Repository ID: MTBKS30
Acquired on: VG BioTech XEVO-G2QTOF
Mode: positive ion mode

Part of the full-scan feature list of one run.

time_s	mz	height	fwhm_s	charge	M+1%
570	128.108	1.2e2	3	-	-
570	151.036	1.2e2	1	-	-
570	130.052	1.9e2	1	-	-
570	140.999	1.3e2	2	-	-
571	110.019	2.6e2	6	-	-
571	147.928	1.3e2	4	-	-
571	163.039	2.7e2	6	-	-
571	151.039	1.3e2	2	-	-
571	284.915	1.2e2	1	-	-
572	186.981	3.6e2	1	-	-
572	223.990	2.2e2	7	-	-
572	160.984	1.2e2	4	-	-
572	91.505	2.8e2	3	-	-
574	153.133	1.4e2	2	-	-
574	113.017	3.4e2	3	-	-
574	279.230	3.1e2	4	-	-
574	91.502	2.0e2	6	-	-
574	148.060	1.7e2	6	-	-
575	224.163	2.8e2	5	-	-
575	147.931	1.7e2	4	-	-
575	297.246	1.2e2	2	-	-
576	182.961	1.6e2	2	-	-
576	90.500	1.6e2	2	-	-
576	355.409	1.5e2	1	-	-
576	94.043	1.2e2	3	-	-
576	149.927	1.2e2	4	-	-
576	224.169	1.5e2	3	-	-
577	163.040	2.9e2	4	-	-
577	153.126	1.3e2	2	-	-
577	99.513	1.7e2	1	-	-
577	186.981	3.2e2	3	-	-
577	255.229	2.6e2	4	-	-
577	195.994	1.7e2	4	-	-
577	160.096	1.4e2	3	-	-
578	279.234	2.8e2	2	-	-
578	148.059	2.3e2	3	-	-
578	143.958	1.2e2	2	-	-
578	140.996	2.1e2	5	-	-
578	101.070	1.8e2	1	-	-
578	114.015	1.4e2	2	-	-
578	142.124	1.4e2	2	-	-
578	284.911	1.4e2	5	-	-
578	153.138	1.2e2	3	-	-
578	141.980	1.5e2	4	-	-
578	158.958	2.5e2	2	-	-
578	158.989	1.2e2	2	-	-
579	91.505	2.2e2	1	-	-
579	188.957	1.2e2	3	-	-
579	281.246	2.1e2	1	-	-
579	182.959	1.6e2	1	-	-
579	176.088	1.5e2	2	-	-
579	156.992	2.2e2	5	-	-
579	147.075	1.3e2	1	-	-
579	91.007	1.3e2	2	-	-
580	223.984	2.1e2	1	-	-
580	158.963	1.8e2	5	-	-
580	354.411	1.8e2	6	-	-
580	156.987	1.8e2	1	-	-
581	223.991	1.9e2	3	-	-
581	354.405	1.2e2	1	-	-
581	163.041	3.2e2	2	-	-
581	142.123	1.9e2	1	-	-
581	171.148	1.8e2	3	-	-
581	182.960	1.6e2	1	-	-
582	112.519	3.4e2	19	-	-
582	130.048	2.0e2	6	-	-
582	149.931	1.3e2	4	-	-
582	131.533	1.9e2	1	-	-
582	140.994	1.7e2	3	-	-
582	101.070	1.3e2	6	-	-
583	176.089	1.3e2	1	-	-
583	255.227	2.9e2	5	-	-
584	147.930	1.6e2	5	-	-
584	143.957	1.4e2	3	-	-
584	158.985	1.2e2	5	-	-
585	224.165	3.1e2	6	-	-
585	281.251	2.7e2	5	1	17
585	139.984	1.9e2	3	-	-
585	130.045	1.3e2	3	-	-
585	188.956	1.3e2	3	-	-
585	182.963	2.6e2	3	-	-
585	142.119	1.7e2	2	-	-
585	110.022	2.0e2	4	-	-
585	188.961	1.7e2	2	-	-
586	141.983	2.7e2	6	-	-
586	148.059	2.1e2	4	-	-
586	142.125	1.6e2	3	-	-
586	255.232	3.5e2	5	-	-
586	163.037	2.6e2	1	-	-
586	149.934	1.5e2	5	-	-
586	160.095	1.3e2	2	-	-
586	195.993	1.2e2	3	-	-
586	298.348	2.4e2	2	-	-
587	91.503	2.5e2	2	-	-
587	281.241	1.4e2	2	-	-
587	149.928	1.9e2	1	-	-
588	255.236	2.6e2	1	-	-
588	131.533	2.1e2	3	-	-
588	147.928	2.0e2	3	-	-
588	186.990	1.5e2	3	-	-
588	128.109	1.4e2	4	-	-
588	156.989	2.0e2	3	-	-
588	115.962	1.5e2	2	-	-
589	297.242	1.9e2	2	-	-
589	223.989	2.3e2	2	-	-
589	497.333	2.1e2	3	-	-
589	283.265	1.7e2	3	-	-
589	158.961	1.9e2	4	-	-
589	143.959	1.3e2	3	-	-
589	283.260	1.3e2	2	-	-
589	277.181	1.2e2	3	-	-
589	454.288	3.8e2	2	-	-
589	224.164	2.6e2	1	-	-
590	141.983	2.4e2	4	-	-
590	255.230	3.8e2	2	-	-
590	186.982	3.5e2	4	-	-
590	399.243	1.5e2	3	-	-
590	255.236	2.7e2	3	-	-
590	223.990	2.1e2	6	-	-
591	255.225	2.0e2	3	-	-
591	190.956	1.7e2	2	-	-
591	186.980	3.4e2	6	-	-
591	454.293	2.3e2	2	-	-
591	281.255	1.7e2	2	-	-
591	141.980	1.3e2	1	-	-
591	156.993	1.2e2	2	-	-
592	522.356	3.4e2	6	-	-
592	223.987	1.8e2	1	-	-
592	381.073	1.6e2	4	-	-
592	163.039	2.5e2	8	-	-
592	188.957	1.2e2	2	-	-
592	130.047	1.6e2	5	-	-
592	182.960	1.6e2	2	-	-
592	142.121	1.6e2	3	-	-
593	295.224	1.5e2	3	-	-
593	91.503	2.8e2	3	-	-
593	113.018	2.5e2	1	-	-
593	381.086	1.3e2	4	-	-
593	255.230	3.7e2	5	-	-
593	158.964	1.3e2	4	-	-
594	112.519	3.4e2	3	-	-
594	110.019	1.9e2	3	-	-
595	140.994	2.6e2	6	-	-
595	156.988	2.1e2	4	-	-
595	113.099	1.4e2	3	-	-
595	297.241	1.2e2	2	-	-
596	148.059	1.4e2	3	-	-
596	256.914	1.4e2	1	-	-
596	142.124	1.4e2	1	-	-
596	142.990	1.2e2	2	-	-
596	147.930	1.9e2	6	-	-
596	149.929	1.4e2	1	-	-
597	156.990	2.4e2	4	-	-
597	101.072	1.4e2	6	-	-
597	130.050	2.1e2	6	-	-
597	110.017	1.4e2	1	-	-
597	158.958	1.7e2	1	-	-
597	142.120	1.4e2	4	-	-
597	335.203	1.4e2	2	-	-
598	91.502	3.9e2	1	-	-
598	114.016	1.3e2	1	-	-
598	110.021	2.1e2	2	-	-
598	188.958	2.0e2	2	-	-
598	147.934	1.8e2	2	-	-
599	160.982	1.4e2	1	-	-
599	149.928	1.5e2	2	-	-
599	131.531	1.4e2	2	-	-
599	128.106	1.3e2	1	-	-
599	142.124	2.1e2	5	-	-
599	182.960	1.7e2	1	-	-
599	195.990	1.2e2	2	-	-
599	94.046	1.6e2	1	-	-
600	381.079	1.4e2	2	-	-
600	131.534	2.0e2	7	-	-
600	147.930	1.5e2	3	-	-
600	284.914	1.4e2	4	-	-
600	90.496	1.3e2	1	-	-
600	91.505	2.0e2	3	-	-
600	158.959	1.6e2	1	-	-
600	148.062	1.5e2	3	-	-
601	381.073	1.4e2	2	-	-
601	279.232	1.5e2	1	-	-
602	113.014	2.0e2	3	-	-
602	160.094	1.3e2	5	-	-
602	156.990	2.1e2	2	-	-
602	94.041	1.2e2	1	-	-
602	190.960	2.2e2	2	-	-
602	182.959	1.5e2	4	-	-
602	171.145	1.2e2	2	-	-
602	94.045	1.7e2	4	-	-
602	131.528	1.6e2	2	-	-
603	223.989	2.4e2	5	-	-
603	140.996	1.8e2	6	-	-
603	286.907	1.2e2	4	-	-
603	141.984	3.9e2	3	-	-
603	186.978	3.1e2	3	-	-
603	153.128	1.2e2	4	-	-
603	178.990	1.3e2	2	-	-
603	522.357	3.6e2	2	-	-
604	140.993	2.3e2	4	-	-
604	281.244	1.7e2	3	-	-
604	99.511	1.3e2	3	-	-
605	160.982	1.7e2	3	-	-
605	205.087	1.7e2	3	-	-
606	149.932	1.9e2	3	-	-
607	147.929	1.4e2	4	-	-
607	284.904	1.2e2	3	-	-
607	101.072	1.3e2	2	-	-
607	522.339	1.3e2	2	-	-
607	186.980	3.9e2	2	-	-
607	283.256	3.6e2	1	-	-
607	110.021	2.4e2	2	-	-
607	317.117	1.6e2	2	-	-
607	195.992	1.9e2	3	-	-
608	223.985	2.1e2	3	-	-
608	158.959	1.3e2	2	-	-
608	149.929	1.8e2	4	-	-
608	160.981	1.2e2	1	-	-
608	255.234	2.0e2	1	-	-
608	110.018	1.6e2	3	-	-
608	279.233	1.6e2	4	-	-
609	190.957	2.0e2	4	-	-
609	284.915	1.6e2	3	-	-
609	224.163	2.6e2	8	-	-
609	223.989	2.0e2	3	-	-
609	148.062	1.7e2	3	-	-
609	171.151	1.7e2	2	-	-
609	132.529	1.4e2	1	-	-
609	284.910	1.6e2	1	-	-
610	186.983	3.4e2	10	-	-
610	91.504	3.0e2	2	-	-
610	140.994	2.3e2	3	-	-
610	284.266	2.2e2	1	-	-
610	163.039	3.8e2	5	-	-
610	355.100	1.7e2	1	-	-
611	176.091	1.8e2	10	-	-
611	182.959	1.5e2	5	-	-
611	158.986	1.2e2	1	-	-
612	156.991	2.8e2	1	-	-
612	142.990	1.5e2	4	-	-
612	140.997	2.9e2	2	-	-
612	112.518	3.9e2	9	-	-
612	190.957	2.7e2	1	-	-
612	281.244	1.4e2	5	-	-
613	188.957	1.5e2	3	-	-
613	114.018	1.2e2	4	-	-
613	186.977	1.9e2	2	-	-
613	178.990	1.2e2	4	-	-
613	141.983	2.2e2	6	-	-
613	182.963	1.9e2	3	-	-
613	156.987	1.6e2	3	-	-
613	149.024	1.5e2	4	-	-
614	381.080	2.2e2	3	-	-
614	160.097	1.2e2	4	-	-
615	113.015	2.0e2	4	-	-
615	153.127	1.4e2	6	-	-
616	131.534	2.5e2	4	-	-
616	279.229	1.6e2	3	-	-
616	148.062	1.4e2	5	-	-
616	132.531	2.4e2	3	-	-
616	110.020	1.7e2	5	-	-
616	284.913	1.4e2	5	-	-
616	139.990	3.2e2	3	-	-
616	101.071	1.8e2	4	-	-
617	255.234	1.9e2	2	-	-
617	94.044	1.6e2	2	-	-
617	101.068	1.5e2	2	-	-
618	284.911	1.8e2	1	-	-
618	171.148	1.3e2	2	-	-
618	186.982	4.0e2	2	-	-
618	182.961	1.8e2	3	-	-
618	195.988	1.5e2	2	-	-
618	176.092	1.2e2	3	-	-
618	149.021	1.2e2	4	-	-
618	268.082	2.0e2	3	-	-
618	148.059	1.8e2	8	-	-
618	114.016	1.4e2	1	-	-
619	281.247	2.5e2	4	-	-
619	449.108	2.3e2	3	-	-
619	223.983	1.4e2	3	-	-
619	128.108	1.3e2	1	-	-
619	381.083	1.9e2	2	-	-
619	99.512	1.5e2	2	-	-
619	163.038	3.2e2	7	-	-
619	147.929	2.0e2	4	-	-
619	151.033	1.5e2	4	-	-
619	158.958	1.2e2	2	-	-
619	267.272	1.7e2	2	-	-
619	160.097	1.3e2	2	-	-
620	91.501	2.4e2	2	-	-
620	156.991	2.9e2	4	-	-
620	297.246	2.0e2	2	-	-
620	158.963	1.9e2	1	-	-
620	188.959	1.9e2	2	-	-
620	195.993	1.6e2	4	-	-
620	182.965	1.5e2	3	-	-
620	140.999	1.5e2	2	-	-
620	381.079	1.4e2	2	-	-
621	128.108	1.4e2	3	-	-
621	111.523	3.4e2	1	-	-
621	321.217	1.5e2	4	-	-
621	190.960	1.2e2	3	-	-
621	149.933	1.6e2	2	-	-
622	142.122	2.5e2	3	-	-
622	147.933	2.2e2	1	-	-
622	148.063	1.9e2	2	-	-
622	255.238	1.4e2	2	-	-
622	286.904	1.4e2	1	-	-
622	267.262	1.4e2	2	-	-
622	94.045	1.6e2	2	-	-
622	131.530	1.3e2	3	-	-
622	112.516	1.8e2	3	-	-
622	110.018	1.3e2	2	-	-
623	284.911	1.6e2	3	-	-
623	171.146	2.3e2	2	-	-
623	151.037	1.8e2	1	-	-
623	284.264	1.6e2	4	-	-
623	190.954	1.4e2	2	-	-
624	182.964	1.4e2	3	-	-
624	149.933	1.3e2	3	-	-
624	160.096	1.2e2	4	-	-
624	186.975	1.2e2	2	-	-
624	281.253	1.9e2	2	-	-
624	327.251	1.4e2	3	-	-
624	131.534	2.6e2	8	-	-
624	142.120	1.9e2	3	-	-
626	284.910	2.2e2	3	-	-
626	301.217	2.3e2	4	-	-
626	110.021	1.9e2	3	-	-
626	149.930	1.8e2	2	-	-
627	140.994	3.2e2	2	-	-
627	188.957	1.7e2	8	-	-
627	178.991	1.4e2	5	-	-
627	255.213	3.9e2	2	-	-
627	184.991	2.9e2	2	-	-
627	284.916	1.5e2	5	-	-
627	156.992	2.1e2	3	-	-
627	255.234	1.8e2	3	-	-
627	279.231	1.4e2	1	-	-
627	99.510	1.3e2	5	-	-
628	173.131	3.1e2	2	-	-
628	149.024	1.5e2	2	-	-
628	113.016	3.3e2	3	-	-
628	182.961	2.4e2	7	-	-
628	439.182	1.2e2	1	-	-
628	91.504	4.0e2	3	-	-
628	101.071	1.9e2	6	-	-
628	171.150	1.6e2	2	-	-
628	297.239	1.3e2	3	-	-
628	130.054	1.5e2	4	-	-
629	148.056	1.5e2	3	-	-
629	190.954	1.3e2	2	-	-
629	149.021	1.4e2	1	-	-
630	195.995	1.3e2	3	-	-
630	284.912	2.5e2	3	-	-
630	449.104	1.5e2	2	-	-
630	132.530	1.4e2	1	-	-
631	188.956	1.9e2	2	-	-
631	173.135	1.7e2	2	-	-
631	163.038	3.9e2	3	-	-
631	140.994	2.1e2	2	-	-
631	171.147	1.9e2	2	-	-
631	255.235	2.4e2	1	-	-
632	147.930	2.0e2	2	-	-
632	297.244	1.9e2	1	-	-
632	114.014	1.4e2	2	-	-
632	149.024	1.4e2	1	-	-
632	142.992	1.2e2	1	-	-
632	163.041	3.0e2	2	-	-
632	110.019	2.3e2	2	-	-
632	149.929	2.1e2	2	-	-
632	148.060	1.9e2	2	-	-
632	99.513	1.2e2	2	-	-
633	131.533	2.9e2	2	-	-
633	284.909	2.6e2	7	-	-
633	132.532	1.8e2	2	-	-
633	267.270	1.7e2	5	-	-
633	141.983	3.8e2	4	-	-
633	127.038	1.2e2	2	-	-
633	101.070	1.6e2	3	-	-
634	224.161	1.6e2	4	-	-
634	156.988	2.4e2	3	-	-
634	255.228	1.5e2	1	-	-
634	165.982	1.2e2	3	-	-
634	223.987	3.4e2	1	-	-
634	182.965	1.4e2	1	-	-
634	328.318	1.5e2	3	-	-
635	113.016	3.8e2	3	-	-
635	163.036	3.3e2	4	-	-
635	156.991	2.7e2	5	-	-
635	111.116	1.7e2	1	-	-
635	279.231	1.4e2	3	-	-
635	142.126	1.4e2	4	-	-
635	199.168	1.4e2	5	-	-
636	110.019	2.3e2	3	-	-
637	255.236	1.5e2	3	-	-
637	91.498	1.4e2	5	-	-
637	153.125	1.2e2	7	-	-
637	143.958	1.5e2	4	-	-
637	182.961	3.4e2	7	-	-
